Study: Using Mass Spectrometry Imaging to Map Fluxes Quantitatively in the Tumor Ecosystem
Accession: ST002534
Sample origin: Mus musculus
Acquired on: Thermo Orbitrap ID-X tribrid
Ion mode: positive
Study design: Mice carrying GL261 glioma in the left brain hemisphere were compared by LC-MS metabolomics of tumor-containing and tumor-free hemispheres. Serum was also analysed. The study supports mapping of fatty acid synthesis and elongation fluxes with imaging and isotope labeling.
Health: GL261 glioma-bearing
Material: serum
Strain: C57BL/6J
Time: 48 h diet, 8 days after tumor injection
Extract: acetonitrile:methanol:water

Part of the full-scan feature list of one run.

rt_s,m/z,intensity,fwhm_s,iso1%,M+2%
799,107.049,4.1e3,43,-,-
799,314.928,4.1e3,18,-,-
799,184.133,3.9e3,38,-,-
799,155.070,3.9e3,22,-,-
799,150.055,3.8e3,18,-,-
799,119.060,3.6e3,18,-,-
799,210.087,3.5e3,16,-,-
801,259.966,1.5e5,109,-,-
801,235.966,8.8e4,100,-,-
801,277.977,7.4e4,107,-,-
801,393.920,2.7e4,111,-,-
801,277.180,6.6e3,242,-,-
801,158.081,5.0e3,45,-,-
801,212.101,4.0e3,18,-,-
804,376.893,5.5e4,105,-,-
804,144.986,1.3e4,29,-,-
804,157.028,7.0e3,43,-,-
804,147.065,6.6e3,251,-,-
804,179.061,5.6e3,51,-,-
804,121.076,5.2e3,51,-,-
804,197.117,4.3e3,25,-,-
806,168.069,1.5e5,76,-,-
806,146.081,1.0e4,257,-,-
806,120.024,8.3e3,54,-,-
808,276.930,3.8e4,123,-,-
808,398.875,3.0e4,74,-,-
808,748.827,2.6e4,47,-,-
808,574.839,2.1e4,47,-,-
808,170.065,6.0e3,145,-,-
808,201.160,4.2e3,27,-,-
808,142.123,4.2e3,38,-,-
808,193.159,3.8e3,36,-,-
808,210.899,3.4e3,20,-,-
810,572.863,6.1e4,38,-,-
810,594.845,4.3e4,9,-,-
810,236.950,3.4e4,111,-,-
810,438.855,2.7e4,38,-,-
810,176.967,2.4e4,27,-,-
810,420.857,2.4e4,16,-,-
810,298.912,1.8e4,9,-,-
810,596.809,1.7e4,38,-,-
810,143.040,1.3e4,71,-,-
810,596.821,1.1e4,13,-,-
810,161.050,1.1e4,69,-,-
810,236.909,8.4e3,123,-,-
810,277.927,6.1e3,36,-,-
810,75.100,5.1e3,24,-,-
810,167.082,4.8e3,43,-,-
810,279.960,4.8e3,20,-,-
810,373.322,4.4e3,20,-,-
810,81.053,3.8e3,13,-,-
810,211.169,3.5e3,27,-,-
813,418.881,1.3e5,9,-,-
813,440.863,9.9e4,9,-,-
813,202.924,3.8e4,9,-,-
813,616.827,3.6e4,7,-,-
813,280.902,1.3e4,9,-,-
813,478.848,1.1e4,7,-,-
813,116.082,1.0e4,25,-,-
813,206.025,7.9e3,69,-,-
813,335.130,7.7e3,56,-,-
813,128.143,3.6e3,13,-,-
815,462.845,5.6e4,9,-,-
815,484.827,2.8e4,7,-,-
815,568.809,1.3e4,7,-,-
815,173.165,6.7e3,131,-,-
817,144.986,7.2e3,44,-,-
819,222.939,9.2e3,15,-,-
819,146.165,7.9e3,43,-,-
822,128.950,1.1e5,17,-,-
822,348.881,2.8e4,30,-,-
822,224.906,1.5e4,34,-,-
824,326.873,1.6e5,30,-,-
824,538.828,4.0e4,27,-,-
824,234.909,3.4e4,18,-,-
824,494.864,9.1e3,27,-,-
824,168.940,7.5e3,10,-,-
826,392.845,7.2e4,30,-,-
826,684.811,3.1e4,27,-,-
826,168.941,2.2e4,10,-,-
826,644.792,1.9e4,25,-,-
826,432.838,1.6e4,25,-,-
826,432.864,1.5e4,27,-,-
826,600.829,1.3e4,25,-,-
826,590.857,1.2e4,16,-,-
826,680.810,1.0e4,21,-,-
826,226.905,7.9e3,23,-,-
828,128.959,8.0e4,12,-,-
828,234.923,4.8e4,21,-,-
828,274.918,4.5e4,17,-,-
828,539.847,2.7e4,17,-,-
828,435.855,2.7e4,19,-,-
828,519.838,2.3e4,14,-,-
828,234.931,1.5e4,12,-,-
828,234.929,1.4e4,14,-,-
828,466.842,1.1e4,14,-,-
828,234.902,9.8e3,19,-,-
828,768.793,9.2e3,25,-,-
828,666.774,7.4e3,23,-,-
828,152.949,7.4e3,14,-,-
